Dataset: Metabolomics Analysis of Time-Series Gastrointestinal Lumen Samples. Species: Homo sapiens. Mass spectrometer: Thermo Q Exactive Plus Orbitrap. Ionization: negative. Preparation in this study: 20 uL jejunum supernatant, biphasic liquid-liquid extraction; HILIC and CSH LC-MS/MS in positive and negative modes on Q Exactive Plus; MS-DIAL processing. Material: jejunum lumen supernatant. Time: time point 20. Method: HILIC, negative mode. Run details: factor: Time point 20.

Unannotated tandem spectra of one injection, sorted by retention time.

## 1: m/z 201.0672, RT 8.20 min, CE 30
91.0576 100, 133.0795 29

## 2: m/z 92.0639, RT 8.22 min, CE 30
65.0129 8, 75.0424 2, 80.0970 2, 92.0640 100

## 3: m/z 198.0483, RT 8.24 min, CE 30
88.0388 100, 130.0607 26, 180.0112 9

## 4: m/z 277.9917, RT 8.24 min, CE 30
99.9243 23, 102.9539 10, 113.8656 14, 187.9967 90, 196.9579 10, 200.8702 23, 231.9865 100, 249.9964 95

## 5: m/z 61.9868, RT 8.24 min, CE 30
61.9868 100

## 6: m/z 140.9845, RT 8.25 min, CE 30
57.3976 91, 68.8815 100, 70.7805 86, 102.1693 99

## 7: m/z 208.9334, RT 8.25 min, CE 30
61.2730 95, 130.1967 93, 160.2324 94, 200.4683 100

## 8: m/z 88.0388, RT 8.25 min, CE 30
52.5397 13, 56.5086 14, 79.8342 15, 82.2767 14, 88.0387 100

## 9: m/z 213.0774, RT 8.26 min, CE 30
63.9609 3, 64.9687 11, 141.0011 2, 147.0997 3, 149.1151 9, 197.9908 2, 213.0771 100

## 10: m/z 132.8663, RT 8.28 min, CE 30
61.6942 3, 96.5329 3, 132.8662 100

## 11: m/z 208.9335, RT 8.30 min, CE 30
74.0002 77, 101.0025 81, 101.0109 100, 141.9973 77

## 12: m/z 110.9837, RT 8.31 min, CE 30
78.9574 100

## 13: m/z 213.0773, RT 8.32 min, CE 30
63.9611 2, 64.9687 11, 78.9574 3, 93.0526 2, 142.0030 2, 147.0992 3, 149.1155 8, 197.9905 3, 213.0772 100

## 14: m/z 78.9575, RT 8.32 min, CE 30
66.4715 1, 71.2307 1, 78.9575 100

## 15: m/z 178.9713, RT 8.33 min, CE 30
78.9574 84, 110.9837 100

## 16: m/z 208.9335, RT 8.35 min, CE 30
51.3407 66, 53.9388 68, 55.7910 77, 58.2204 81, 75.8065 71, 78.4562 84, 120.1939 82, 125.8677 82, 154.1880 94, 201.5070 100

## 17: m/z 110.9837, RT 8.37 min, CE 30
78.9575 100

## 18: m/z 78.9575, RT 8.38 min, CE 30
78.9575 100

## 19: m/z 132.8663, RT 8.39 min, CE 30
58.4190 2, 69.9501 2, 70.8994 2, 132.8662 100

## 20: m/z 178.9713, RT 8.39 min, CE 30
57.7360 4, 78.9575 64, 110.9836 100

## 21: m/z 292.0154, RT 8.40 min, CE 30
72.0073 9, 74.0231 9, 118.0494 100

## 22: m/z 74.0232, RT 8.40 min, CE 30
74.0231 100

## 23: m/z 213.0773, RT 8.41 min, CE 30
63.9609 6, 64.9688 11, 93.0522 2, 93.8615 1, 147.0994 5, 149.1153 10, 165.9647 2, 213.0771 100

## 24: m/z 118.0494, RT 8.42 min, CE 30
72.0075 39, 74.0232 100, 118.0494 17

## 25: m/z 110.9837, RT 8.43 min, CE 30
78.9574 100

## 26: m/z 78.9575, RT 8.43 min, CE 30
54.1042 1, 56.0195 1, 65.0478 2, 77.0199 1, 77.0801 1, 78.9575 100

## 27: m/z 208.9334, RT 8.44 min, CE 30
57.6420 85, 65.1128 73, 70.4860 78, 79.4629 75, 132.9535 86, 144.9702 77, 193.7013 74, 205.1409 100

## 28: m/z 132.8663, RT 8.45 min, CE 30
132.8663 100

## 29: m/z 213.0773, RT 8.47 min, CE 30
63.9609 6, 64.9687 12, 94.8970 1, 137.0455 2, 147.0994 3, 149.1156 10, 197.9906 2, 199.1784 6, 213.0771 100

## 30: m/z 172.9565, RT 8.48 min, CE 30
74.0233 8, 129.1017 15, 154.9459 100, 172.9566 23

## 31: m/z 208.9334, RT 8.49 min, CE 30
142.1756 75, 201.5192 100

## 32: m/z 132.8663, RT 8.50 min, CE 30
50.1856 2, 105.9565 2, 130.7812 2, 132.8663 100

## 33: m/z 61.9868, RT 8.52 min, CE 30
61.9868 100

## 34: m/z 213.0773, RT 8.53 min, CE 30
63.9608 2, 64.9688 12, 93.0525 2, 147.0986 2, 149.1151 8, 197.9903 4, 213.0771 100

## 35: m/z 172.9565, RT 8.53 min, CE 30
154.9458 100, 172.9564 22

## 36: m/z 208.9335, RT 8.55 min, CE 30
52.7464 50, 53.7576 50, 56.0946 50, 65.6386 59, 78.4825 53, 133.8469 57, 147.8479 55, 201.5126 100

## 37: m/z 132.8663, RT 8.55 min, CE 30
65.9913 2, 73.9943 2, 89.0393 2, 95.0126 2, 132.8663 100

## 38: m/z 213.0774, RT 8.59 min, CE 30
63.9608 2, 64.9686 10, 77.0769 2, 84.0436 1, 93.0523 2, 98.0598 2, 109.0155 2, 113.0341 11, 126.0421 6, 126.0544 7, 141.0001 1, 142.0030 2, 142.0860 2, 147.0991 6, 149.1153 10, 169.0969 7, 177.9021 2, 196.0603 2, 213.0770 100

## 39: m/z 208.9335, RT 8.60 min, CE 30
79.1276 46, 96.5113 56, 201.5126 100, 202.6425 48

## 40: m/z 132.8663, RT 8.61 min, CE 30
53.8120 3, 91.8015 2, 98.2940 2, 98.4071 2, 115.9834 3, 132.8663 100
